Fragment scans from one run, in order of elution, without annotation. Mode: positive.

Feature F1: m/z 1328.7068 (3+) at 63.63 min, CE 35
{"mass": [1606.0078, 1464.4120, 1463.5807, 1358.5514, 1605.3104, 1604.6732, 1407.1906, 1477.4838, 1357.7739, 1619.1505], "ab": [1.000, 0.736, 0.667, 0.632, 0.428, 0.424, 0.390, 0.382, 0.377, 0.374]}

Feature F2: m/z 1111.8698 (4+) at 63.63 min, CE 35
{"mass": [1518.3573, 704.6494, 648.2163, 591.8923, 1012.6525, 1574.9562, 1408.7386, 1363.6232, 1295.5140, 988.5474], "ab": [1.000, 0.299, 0.187, 0.078, 0.076, 0.067, 0.062, 0.059, 0.058, 0.055]}

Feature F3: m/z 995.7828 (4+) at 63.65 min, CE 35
{"mass": [1081.7163, 886.5320, 1131.2430, 1080.7632, 802.8160, 936.5560, 1130.5016, 1529.5782, 678.5619, 433.0691], "ab": [1.000, 0.720, 0.610, 0.513, 0.464, 0.436, 0.339, 0.290, 0.286, 0.276]}

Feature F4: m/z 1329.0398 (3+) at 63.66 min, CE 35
{"mass": [1606.6332, 1464.2603, 1605.8229, 1605.1766, 1357.6465, 1465.0479, 1407.9244, 1463.5365, 1358.2651, 1358.9045], "ab": [1.000, 0.760, 0.738, 0.724, 0.714, 0.539, 0.525, 0.484, 0.466, 0.464]}

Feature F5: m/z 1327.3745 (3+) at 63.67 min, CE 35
{"mass": [1476.4531, 1462.9391, 1604.1429, 1617.9399, 1370.2488, 1618.6772, 1356.4546, 1604.8188, 1371.0107, 1617.1886], "ab": [1.000, 0.902, 0.820, 0.746, 0.668, 0.650, 0.637, 0.574, 0.544, 0.456]}

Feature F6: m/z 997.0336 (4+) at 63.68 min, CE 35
{"mass": [1071.1409, 976.2876, 1070.5133, 1082.4324, 1132.3650, 1217.3242, 1157.8018, 939.0286, 910.4622, 1216.3560], "ab": [1.000, 0.757, 0.701, 0.700, 0.435, 0.415, 0.385, 0.375, 0.366, 0.355]}

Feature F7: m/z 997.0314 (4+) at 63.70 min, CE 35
{"mass": [1070.7876, 976.5676, 1082.3848, 1216.8684, 1118.1992, 1071.6073, 905.7393, 915.0424, 910.1057, 910.9370], "ab": [1.000, 0.640, 0.531, 0.368, 0.331, 0.295, 0.291, 0.287, 0.279, 0.240]}

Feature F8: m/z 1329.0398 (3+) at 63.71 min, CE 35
{"mass": [1606.4886, 1605.5798, 1357.9590, 1464.0253, 1464.9631, 1358.9072, 1407.7189, 1408.4026, 1407.0167, 1619.1112], "ab": [1.000, 0.810, 0.787, 0.699, 0.625, 0.386, 0.253, 0.236, 0.205, 0.183]}

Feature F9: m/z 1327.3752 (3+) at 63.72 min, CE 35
{"mass": [1604.6531, 1370.2484, 1617.6980, 1462.4862, 1476.4336, 1618.5778, 1356.3381, 1603.7477, 1357.1506, 1463.3018], "ab": [1.000, 0.908, 0.704, 0.654, 0.653, 0.602, 0.460, 0.394, 0.371, 0.368]}

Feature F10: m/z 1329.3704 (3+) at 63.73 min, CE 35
{"mass": [1606.5863, 1465.0677, 1605.6556, 1464.1381, 1358.0503, 1358.7251, 1359.4209, 1407.6213, 1408.2526, 1620.2533], "ab": [1.000, 0.748, 0.582, 0.504, 0.469, 0.385, 0.296, 0.229, 0.225, 0.187]}

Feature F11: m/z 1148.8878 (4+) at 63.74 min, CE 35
{"mass": [1334.5919, 961.6338, 1335.3599, 926.1014, 1419.5388, 876.5890, 1370.8192, 1420.3663, 1369.9362, 1469.6908], "ab": [1.000, 0.954, 0.635, 0.481, 0.420, 0.385, 0.381, 0.325, 0.300, 0.223]}

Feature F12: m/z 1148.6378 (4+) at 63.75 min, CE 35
{"mass": [1334.4337, 961.6361, 926.1035, 1419.4177, 876.4203, 1370.4866, 827.0259, 1335.2794, 1369.7620, 1469.0638], "ab": [1.000, 0.710, 0.388, 0.313, 0.283, 0.277, 0.259, 0.251, 0.248, 0.228]}

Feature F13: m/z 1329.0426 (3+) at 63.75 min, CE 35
{"mass": [1464.6024, 1605.9182, 1358.5952, 1606.6520, 1463.5964, 1605.2130, 1407.5139, 1357.7036, 1619.3975, 1408.6490], "ab": [1.000, 0.787, 0.645, 0.611, 0.563, 0.548, 0.386, 0.375, 0.274, 0.204]}

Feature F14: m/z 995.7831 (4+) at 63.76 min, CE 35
{"mass": [919.3717, 1215.6133, 886.6179, 1130.9164, 914.3098, 1081.9280, 1187.1721, 1081.1138, 910.1864, 1131.7063], "ab": [1.000, 0.780, 0.622, 0.581, 0.529, 0.513, 0.491, 0.426, 0.406, 0.406]}

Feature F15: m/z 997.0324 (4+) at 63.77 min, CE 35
{"mass": [976.2863, 1070.8518, 1068.7407, 1083.0200, 1071.6057, 1082.3242, 1131.7815, 909.9673, 938.5796, 775.4171], "ab": [1.000, 0.959, 0.798, 0.706, 0.658, 0.650, 0.623, 0.536, 0.508, 0.488]}

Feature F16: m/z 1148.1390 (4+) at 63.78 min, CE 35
{"mass": [1334.4752, 961.5592, 926.0659, 876.4943, 1369.9677, 1419.9778, 827.0494, 1335.3202, 1419.2299, 1469.0437], "ab": [1.000, 0.615, 0.388, 0.306, 0.291, 0.274, 0.177, 0.171, 0.163, 0.151]}

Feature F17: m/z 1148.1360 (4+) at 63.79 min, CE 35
{"mass": [1335.2769, 1334.4775, 961.4984, 926.0463, 1419.6521, 876.5925, 1369.9999, 1370.8580, 962.1389, 827.0514], "ab": [1.000, 0.859, 0.654, 0.556, 0.478, 0.468, 0.366, 0.350, 0.330, 0.312]}

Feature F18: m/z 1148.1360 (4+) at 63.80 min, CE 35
{"mass": [1335.0918, 1335.8524, 961.4283, 1420.1508, 876.5837, 926.1493, 962.1196, 1370.8248, 827.1085, 1470.1510], "ab": [1.000, 0.627, 0.482, 0.482, 0.472, 0.410, 0.392, 0.329, 0.320, 0.306]}

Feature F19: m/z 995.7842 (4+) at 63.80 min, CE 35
{"mass": [1080.2758, 913.7858, 887.0522, 936.8394, 1081.7490, 910.4601, 886.1918, 1081.0674, 1215.8049, 775.7714], "ab": [1.000, 0.702, 0.539, 0.516, 0.409, 0.407, 0.402, 0.375, 0.375, 0.375]}

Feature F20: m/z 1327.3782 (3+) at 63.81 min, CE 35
{"mass": [1617.7990, 1603.9847, 1370.3810, 1476.4493, 1604.8458, 1462.4684, 1357.1724, 1618.7937, 1463.2863, 1356.2443], "ab": [1.000, 0.800, 0.699, 0.689, 0.664, 0.527, 0.511, 0.506, 0.460, 0.373]}

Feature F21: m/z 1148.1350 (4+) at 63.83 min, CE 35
{"mass": [1334.4669, 961.3969, 926.0887, 1370.0170, 1419.4636, 876.2894, 1335.2783, 1468.9967, 827.0208, 962.0682], "ab": [1.000, 0.493, 0.384, 0.332, 0.329, 0.301, 0.291, 0.230, 0.223, 0.205]}

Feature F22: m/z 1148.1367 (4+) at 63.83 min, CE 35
{"mass": [1335.3654, 1334.5298, 961.3981, 926.1377, 1420.3673, 1370.0614, 1370.8077, 962.0746, 1419.5852, 876.3960], "ab": [1.000, 0.961, 0.603, 0.571, 0.385, 0.365, 0.364, 0.364, 0.329, 0.309]}

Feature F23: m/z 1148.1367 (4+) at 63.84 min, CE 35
{"mass": [1335.4816, 926.0994, 961.4559, 876.5597, 1370.9780, 1420.2070, 1334.6100, 962.1241, 1469.6505, 827.0492], "ab": [1.000, 0.409, 0.406, 0.383, 0.373, 0.368, 0.333, 0.323, 0.277, 0.264]}

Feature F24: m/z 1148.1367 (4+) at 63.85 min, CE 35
{"mass": [1334.5216, 961.3695, 876.5083, 1419.3528, 1468.7494, 925.9401, 1369.7321, 826.7805, 1420.0912, 1469.4398], "ab": [1.000, 0.604, 0.471, 0.416, 0.260, 0.235, 0.183, 0.172, 0.136, 0.112]}

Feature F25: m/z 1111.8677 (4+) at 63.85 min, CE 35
{"mass": [1518.2133, 704.8649, 1012.4531, 591.8194, 696.0339, 648.3268, 547.6233, 690.7383, 634.4130, 673.0484], "ab": [1.000, 0.204, 0.096, 0.080, 0.061, 0.051, 0.043, 0.033, 0.031, 0.029]}

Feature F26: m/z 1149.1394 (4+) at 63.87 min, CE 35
{"mass": [1335.2773, 961.6718, 1370.7755, 926.0864, 1335.9330, 1334.6219, 1420.4227, 876.5881, 827.0806, 1470.0546], "ab": [1.000, 0.909, 0.709, 0.578, 0.551, 0.514, 0.484, 0.465, 0.346, 0.299]}

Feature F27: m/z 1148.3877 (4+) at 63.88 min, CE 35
{"mass": [1334.4608, 961.5726, 925.8005, 1369.8500, 876.5021, 1468.9027, 1419.3497, 770.3940, 826.8262, 1370.4784], "ab": [1.000, 0.473, 0.348, 0.333, 0.279, 0.250, 0.249, 0.150, 0.113, 0.103]}

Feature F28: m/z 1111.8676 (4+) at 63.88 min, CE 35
{"mass": [1518.2866, 704.9158, 648.0978, 1363.8031, 1012.4149, 1408.6926, 1574.7052, 582.8876, 639.5402, 695.9032], "ab": [1.000, 0.139, 0.112, 0.089, 0.083, 0.083, 0.061, 0.055, 0.053, 0.049]}

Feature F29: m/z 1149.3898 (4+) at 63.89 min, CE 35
{"mass": [1335.9189, 1335.0806, 1371.2841, 1420.7462, 962.1012, 876.7831, 961.4146, 926.6443, 925.9858, 1470.5322], "ab": [1.000, 0.585, 0.582, 0.569, 0.504, 0.441, 0.374, 0.267, 0.264, 0.221]}

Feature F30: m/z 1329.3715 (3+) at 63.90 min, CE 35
{"mass": [1606.3732, 1464.8650, 1358.5415, 1408.4567, 1359.4706, 1607.5773, 1407.5244, 1120.5533, 1605.1802, 773.1736], "ab": [1.000, 0.860, 0.537, 0.218, 0.176, 0.153, 0.138, 0.099, 0.097, 0.095]}

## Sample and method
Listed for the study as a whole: Petroselinum crispum, blank sample
MS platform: LTQ-FT (Thermo Fisher Scientific)
Run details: tissue: shoot; organism: Petroselinum crispum; treatment: greenhouse grown, 34S labeled
Dataset: LC-MS analysis of parsley
